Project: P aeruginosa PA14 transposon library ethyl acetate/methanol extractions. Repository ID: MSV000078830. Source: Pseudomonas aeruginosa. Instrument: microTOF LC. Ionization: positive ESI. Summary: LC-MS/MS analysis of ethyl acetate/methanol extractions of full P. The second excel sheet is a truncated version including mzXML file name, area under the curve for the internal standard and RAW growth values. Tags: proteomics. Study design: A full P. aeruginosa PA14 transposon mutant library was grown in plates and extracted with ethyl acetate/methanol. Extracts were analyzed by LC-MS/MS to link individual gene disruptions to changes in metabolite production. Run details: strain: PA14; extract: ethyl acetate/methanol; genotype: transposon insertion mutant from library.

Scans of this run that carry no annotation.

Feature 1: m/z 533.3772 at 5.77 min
<masses>430.238 364.175 363.168 249.117 213.128 204.052 200.175 199.170 182.165 181.160 172.137 171.137 164.141 163.149 161.129 155.147 154.132 153.129 139.116 137.133 135.116 129.061 125.097 121.091 115.075 112.127 109.105 107.086 101.030 97.066 96.083 95.087 93.072 83.087 73.067 71.083</masses>
<heights>4 7 4 5 4 4 11 30 18 85 6 42 6 55 5 4 17 100 7 6 29 4 5 5 4 4 12 9 3 15 6 18 6 11 5 5</heights>

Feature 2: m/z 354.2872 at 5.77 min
<masses>352.259 204.089 186.093 172.082 159.077 117.080 102.052</masses>
<heights>45 39 39 61 100 59 51</heights>

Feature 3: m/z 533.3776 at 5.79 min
<masses>434.174 433.148 363.172 357.651 201.169 200.172 199.171 190.158 189.149 182.161 181.159 172.143 171.138 165.147 164.152 163.149 154.131 153.129 147.108 143.109 138.136 136.122 135.118 125.100 111.117 109.104 107.085 99.080 98.067 97.105 95.088 94.082 93.071 85.031 83.087 69.065</masses>
<heights>2 3 4 3 2 5 48 3 3 7 100 7 55 3 10 50 13 91 2 5 2 6 40 8 7 6 6 2 2 12 3 2 9 6 8 2</heights>

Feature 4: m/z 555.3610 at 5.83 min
<masses>535.310 451.301 450.216 440.264 435.210 411.306 411.204 410.297 409.291 386.216 385.348 385.218 365.139 359.203 358.189 357.191 343.120 326.318 290.178 286.174 270.182 269.110 258.151 240.166 239.162 213.137 212.132 211.130 187.059 185.016 180.074 170.048 169.047 165.155 161.133 154.124</masses>
<heights>4 3 4 4 4 5 4 24 100 12 5 32 3 3 12 67 3 4 4 8 5 4 3 11 19 4 8 67 11 4 4 3 13 6 5 4</heights>

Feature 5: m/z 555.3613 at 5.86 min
<masses>539.344 467.308 441.241 439.245 411.198 410.275 409.283 407.285 396.305 386.238 385.227 383.220 358.194 357.192 356.242 355.341 342.129 326.111 313.099 287.178 281.172 273.130 272.235 268.159 263.142 239.169 212.134 211.134 202.127 187.045 169.057 163.154 160.076 129.104 125.102 102.090</masses>
<heights>14 17 20 22 17 28 100 22 17 16 14 17 50 59 26 22 13 26 13 14 22 17 14 14 19 64 20 61 19 19 19 19 25 21 13 23</heights>

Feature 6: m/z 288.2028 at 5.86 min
<masses>286.182 269.183 243.118 228.112 226.095 217.111 203.089 202.073 200.102 190.088 189.073 188.065 187.089 186.057 181.084 177.071 176.070 175.065 174.055 172.087 162.057 159.069 158.066 147.067 132.076 93.059</masses>
<heights>100 7 10 7 5 4 5 7 4 5 14 10 7 32 5 7 17 50 7 6 7 4 18 16 7 6</heights>

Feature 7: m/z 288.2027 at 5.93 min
<masses>286.182 270.188 230.130 225.100 222.116 215.096 214.125 213.082 212.097 208.943 203.092 202.078 201.079 200.070 198.088 197.103 191.056 189.087 188.073 187.059 186.057 184.074 183.071 176.077 175.062 168.076 161.061 158.066 147.070 146.059 144.109 130.062</masses>
<heights>81 5 7 6 9 5 7 6 6 8 10 7 14 8 8 7 8 7 37 13 100 14 9 5 71 9 5 5 9 7 8 5</heights>

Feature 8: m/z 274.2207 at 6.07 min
<masses>274.217 272.204 260.173 259.191 258.188 244.173 243.168 231.157 202.154 188.064 186.059 175.066 170.939 160.076 158.074</masses>
<heights>100 18 4 15 20 5 6 13 5 9 7 22 5 6 8</heights>

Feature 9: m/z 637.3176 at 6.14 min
<masses>634.412 583.267 582.238 581.243 526.173 525.189 516.935 470.109 469.115 431.933 393.087 377.297 351.172 339.036 337.026 329.215 314.240 306.157 295.205 278.997 259.177 249.088 239.045 181.025 175.013 163.025 147.116 141.080 134.105</masses>
<heights>10 9 13 100 24 21 8 8 4 8 38 9 7 30 46 9 7 7 6 6 6 10 9 9 8 7 9 9 9</heights>

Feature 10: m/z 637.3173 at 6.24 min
<masses>620.393 596.295 583.248 582.246 581.244 526.194 525.180 514.676 469.116 450.203 449.135 394.094 393.085 383.050 356.723 353.313 338.026 337.022 333.984 295.115 284.119 283.104 257.046 239.045 227.041 190.167 189.162 181.024 163.012 156.140 148.118 147.116 141.076 133.103 119.088 84.053</masses>
<heights>5 6 9 24 100 6 61 4 8 8 7 7 65 5 6 5 15 69 5 8 5 6 5 12 9 4 4 4 4 5 5 25 6 6 6 5</heights>

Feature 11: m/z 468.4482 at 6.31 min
<masses>468.442 466.350 465.332 410.274 369.356 368.351 338.965 333.193 329.318 328.326 312.297 311.295 311.032 305.165 289.006 270.901 260.162 253.797 250.245 124.120 102.094 85.067</masses>
<heights>20 6 14 6 11 100 9 5 8 18 22 54 4 7 6 6 6 5 5 8 13 10</heights>

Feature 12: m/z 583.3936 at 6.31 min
<masses>564.346 549.337 545.936 539.270 467.266 457.290 440.291 438.332 437.317 413.236 411.204 409.320 387.215 386.226 385.217 376.207 357.181 314.103 301.225 296.191 281.258 270.167 269.183 265.193 258.151 240.171 239.162 188.072 187.063</masses>
<heights>23 21 21 13 32 17 15 29 61 14 23 22 18 49 100 17 13 13 13 13 17 27 21 18 13 23 51 15 23</heights>

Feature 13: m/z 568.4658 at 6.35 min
<masses>568.468 553.381 524.252 443.238 433.165 423.273 394.365 369.349 368.355 340.081 329.341 312.310 311.282 310.173 294.064 287.189 286.179 284.159 188.072 175.063 172.082</masses>
<heights>16 9 8 13 7 6 7 32 100 12 7 7 17 9 22 13 14 9 12 10 10</heights>

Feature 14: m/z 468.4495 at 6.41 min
<masses>468.443 465.296 454.350 449.297 425.258 411.334 395.359 394.367 369.354 368.348 329.322 328.324 312.299 311.294 304.186 302.277 273.119 262.119 215.087 198.088 147.116 102.092 84.082 81.071</masses>
<heights>31 8 11 8 7 7 8 17 18 100 9 18 23 73 7 7 10 7 9 11 10 5 9 11</heights>

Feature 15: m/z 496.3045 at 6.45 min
<masses>494.375 378.211 353.324 353.180 343.237 325.178 315.188 223.029 213.053 121.106</masses>
<heights>59 41 65 65 53 100 47 47 47 41</heights>

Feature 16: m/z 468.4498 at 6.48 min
<masses>425.268 394.365 369.356 368.353 354.367 350.037 329.328 328.318 314.126 312.303 311.296 310.319 272.192 243.157 239.040 123.114 82.072</masses>
<heights>8 7 24 100 8 7 8 18 7 22 76 10 13 7 7 10 6</heights>

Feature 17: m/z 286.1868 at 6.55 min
<masses>284.297 283.260 274.215 240.887 226.112 202.081 201.072 200.081 189.087 188.068 187.059 186.056 184.073 176.068 175.062 172.078 161.044 159.070 148.068 146.062 134.061 133.052 119.066 118.068</masses>
<heights>10 7 4 5 10 11 6 8 5 12 15 100 6 5 34 5 5 5 8 12 4 6 7 7</heights>

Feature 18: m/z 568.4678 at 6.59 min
<masses>566.424 550.474 539.360 527.272 441.229 394.376 369.352 368.354 362.805 340.234 311.294 307.106 304.187 294.188 294.057 288.195 286.186 284.173 260.168 236.055 187.060 184.082 157.138 143.101</masses>
<heights>11 7 7 5 9 13 23 100 9 8 28 8 10 9 9 7 14 8 7 10 9 7 11 13</heights>

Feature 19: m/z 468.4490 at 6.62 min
<masses>394.347 371.328 370.381 369.350 368.356 348.192 333.287 330.338 329.331 328.322 326.307 312.299 311.295 298.180 288.195 227.036 197.138 172.116 161.118 116.055 102.090</masses>
<heights>7 7 8 26 71 9 6 10 13 24 7 8 100 8 9 8 6 19 10 7 6</heights>

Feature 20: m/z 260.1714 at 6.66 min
<masses>258.131 200.075 189.079 188.069 186.059 176.068 175.062 148.069 147.068 146.059 130.069</masses>
<heights>8 7 7 16 29 9 100 9 35 20 9</heights>

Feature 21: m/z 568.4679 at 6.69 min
<masses>568.466 566.430 527.304 526.316 525.314 511.270 437.248 371.205 369.358 368.355 347.230 328.325 312.305 311.297 310.309 288.200 287.168 276.108 275.114 241.145 237.006 149.133 102.090 84.083</masses>
<heights>18 6 7 26 19 16 7 10 41 100 9 6 5 73 6 5 10 9 18 9 5 7 16 9</heights>

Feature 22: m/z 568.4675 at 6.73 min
<masses>566.404 527.421 525.305 513.351 512.283 511.274 481.299 477.308 436.261 395.359 394.372 384.198 383.180 369.350 368.352 363.266 342.271 328.313 312.296 311.299 308.212 307.201 304.175 298.213 296.202 291.123 288.205 286.197 275.121 264.083 251.147 231.174 211.151 171.113 123.114 102.092</masses>
<heights>5 5 14 6 9 13 4 5 5 6 7 4 8 27 100 9 5 14 4 35 4 4 4 7 4 8 5 5 12 6 8 4 4 6 12 8</heights>

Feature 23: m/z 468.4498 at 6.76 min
<masses>466.192 465.304 452.342 435.343 425.273 412.356 370.362 369.352 368.352 328.326 312.297 311.291 310.324 270.324 260.173 249.178 213.156 174.111 172.113 149.125 116.051 102.090 95.086 84.082</masses>
<heights>7 5 9 7 13 11 15 26 100 46 13 84 6 10 6 7 7 9 28 9 9 21 10 7</heights>

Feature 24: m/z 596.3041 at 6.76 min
<masses>593.435 516.297 498.270 497.272 469.307 442.205 441.201 438.220 423.207 418.135 412.213 385.148 371.794 329.099 324.226 286.164 260.162 258.151 250.054 239.090 203.107 175.071 161.109</masses>
<heights>46 81 95 85 73 71 54 49 68 46 49 68 78 85 46 51 68 49 54 100 68 61 88</heights>

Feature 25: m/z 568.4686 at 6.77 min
<masses>568.464 513.368 512.266 511.263 509.297 451.421 449.148 441.228 437.220 412.783 394.371 383.179 378.287 369.358 368.351 367.298 365.249 363.264 354.344 328.328 327.102 311.293 307.206 287.189 286.174 285.108 284.162 273.102 234.051 228.151 219.171 157.098 128.107 123.123 102.091 83.092</masses>
<heights>5 5 12 15 6 7 4 5 5 5 6 11 6 9 100 5 4 11 4 4 5 17 4 6 8 4 5 8 5 4 9 5 4 11 12 6</heights>

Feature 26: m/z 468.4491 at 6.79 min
<masses>466.426 465.408 465.284 465.078 412.369 370.363 369.349 369.102 368.353 357.072 335.174 329.307 328.328 312.300 311.292 268.023 184.176 172.115 156.180 128.107 123.114 121.100 116.054 102.090 85.067</masses>
<heights>5 5 6 7 4 11 22 4 100 9 6 6 20 16 56 5 5 6 11 8 8 8 5 14 16</heights>

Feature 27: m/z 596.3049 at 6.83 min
<masses>537.317 498.255 441.214 423.325 385.323 340.344 339.317 281.118 227.198 133.088</masses>
<heights>41 73 47 45 41 53 100 53 55 47</heights>

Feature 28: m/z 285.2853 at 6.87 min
<masses>244.142 227.083 224.106 214.087 212.068 202.083 201.092 200.069 199.066 189.077 188.076 186.055 176.067 175.066 174.056 173.086 172.082 148.076 147.031 146.061 119.081 118.101</masses>
<heights>6 7 7 8 5 24 9 6 5 11 16 100 11 22 14 5 5 6 5 19 9 6</heights>

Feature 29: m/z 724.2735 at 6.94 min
<masses>722.361 721.363 691.073 687.254 686.242 685.455 685.237 684.242 683.239 669.192 668.191 667.205 651.510 629.175 627.171 611.142 605.292 549.228 493.160 437.092 435.118 433.121 417.100 415.105 399.081 385.106 369.072 361.053 359.049 351.065 349.061 330.233 316.027 283.958 226.952 223.053</masses>
<heights>4 8 4 3 14 5 36 39 100 9 3 17 3 5 5 2 4 3 3 3 3 3 4 5 11 6 3 3 6 5 2 3 2 3 4 4</heights>

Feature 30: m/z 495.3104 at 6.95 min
<masses>493.303 492.352 453.292 409.372 398.395 324.169 318.787 298.213 286.197 256.261 241.264 205.201 173.095</masses>
<heights>98 60 62 62 40 40 62 100 40 50 54 48 77</heights>

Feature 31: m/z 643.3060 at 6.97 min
<masses>530.266 502.160 432.238 375.178 355.173 342.248 336.354 311.287 280.233 280.126 250.176 235.057</masses>
<heights>35 44 35 52 44 44 48 48 35 37 100 41</heights>

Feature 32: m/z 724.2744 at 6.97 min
<masses>722.356 721.361 686.250 685.236 684.240 683.234 670.192 669.206 667.206 627.161 612.136 608.609 507.272 495.079 480.140 449.028 433.121 426.322 417.112 416.119 415.112 400.077 399.078 381.066 371.087 360.046 359.052 333.039 330.303 319.103 279.118 260.163 242.205 231.146 228.961 215.143</masses>
<heights>3 4 6 35 36 100 2 7 10 6 3 3 2 3 2 4 3 3 6 4 4 3 4 3 3 3 14 5 2 3 5 3 4 3 2 3</heights>

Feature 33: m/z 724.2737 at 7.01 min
<masses>686.227 685.449 685.228 684.227 683.232 670.203 669.208 668.206 667.198 651.170 629.163 549.208 529.442 433.735 433.115 431.084 416.101 415.099 402.079 401.074 399.079 361.131 359.040 350.073 349.069 343.013 335.197 315.098 290.916 288.194 287.102 286.180 279.113 260.172 242.214 223.058</masses>
<heights>9 5 41 41 100 4 14 5 10 6 6 9 6 8 7 4 7 11 5 6 6 5 10 6 6 5 4 4 4 4 4 7 4 6 7 4</heights>

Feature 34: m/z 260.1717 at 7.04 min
<masses>258.188 200.071 188.072 186.053 176.067 175.172 175.062 160.075 159.066 147.066 146.062 144.047 133.059 131.067 103.052 92.065</masses>
<heights>6 9 26 17 28 10 100 8 29 35 28 7 10 7 8 9</heights>

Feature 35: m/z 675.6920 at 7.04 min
<masses>340.345 339.343 338.342 322.317 321.316 304.313 303.305 296.299 282.273 268.262 266.262 260.162 254.245 251.244 247.247 240.233 233.223 226.213 219.205 209.192 198.181 195.174 181.204 177.163 156.135 153.126 149.133 142.123 135.125 125.097 114.093 111.083 109.100 100.082 97.101 95.086</masses>
<heights>7 15 100 5 28 4 24 2 4 3 2 3 3 3 2 4 3 5 2 2 4 3 2 2 2 2 6 3 3 3 4 2 3 3 4 3</heights>

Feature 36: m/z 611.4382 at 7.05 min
<masses>609.298 608.563 593.413 567.363 519.443 434.372 429.273 340.292 339.281 325.328 313.189 300.247 296.212 288.205 285.194 276.156 274.179 273.202 272.190 271.194 239.090 222.097 195.102 178.052 175.062 138.060</masses>
<heights>14 20 14 15 14 14 13 16 16 15 16 22 15 19 16 29 100 22 73 14 18 20 25 23 19 25</heights>

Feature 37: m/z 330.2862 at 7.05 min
<masses>328.242 316.253 315.248 314.243 313.189 305.187 300.230 287.156 268.075 258.181 245.169 244.172 240.270 231.164 217.101 211.187 202.135 176.067 145.051 118.089</masses>
<heights>13 35 50 100 26 24 25 18 21 20 23 28 20 33 25 23 20 41 20 28</heights>

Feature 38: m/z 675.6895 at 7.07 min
<masses>503.273 340.339 339.349 338.341 337.244 323.319 322.324 321.312 303.300 296.301 288.205 286.184 268.263 254.247 247.250 240.239 237.223 226.212 221.215 219.204 200.165 198.184 195.165 191.185 182.163 179.177 177.169 170.159 164.157 163.145 156.140 153.127 149.133 142.122 139.119 111.120</masses>
<heights>2 3 17 100 3 3 5 29 19 2 4 5 3 5 2 6 3 5 2 3 3 4 4 3 2 2 5 4 3 8 3 3 2 4 5 4</heights>

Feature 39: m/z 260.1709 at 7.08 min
<masses>258.151 202.090 201.149 200.075 188.072 186.053 176.074 175.065 174.061 172.073 159.069 147.064 146.062 133.056</masses>
<heights>11 12 8 14 8 31 19 100 10 12 8 69 17 13</heights>

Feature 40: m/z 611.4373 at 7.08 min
<masses>609.342 608.438 604.494 596.342 569.536 567.367 564.354 562.365 494.447 431.415 340.363 331.230 327.251 326.295 300.241 287.178 283.260 276.150 274.184 273.192 272.161 271.184 270.182 264.177 260.183 223.039 196.137 173.162 87.042</masses>
<heights>54 89 66 54 66 51 60 54 63 57 57 57 57 57 80 74 69 77 71 100 71 69 54 83 77 86 60 63 74</heights>
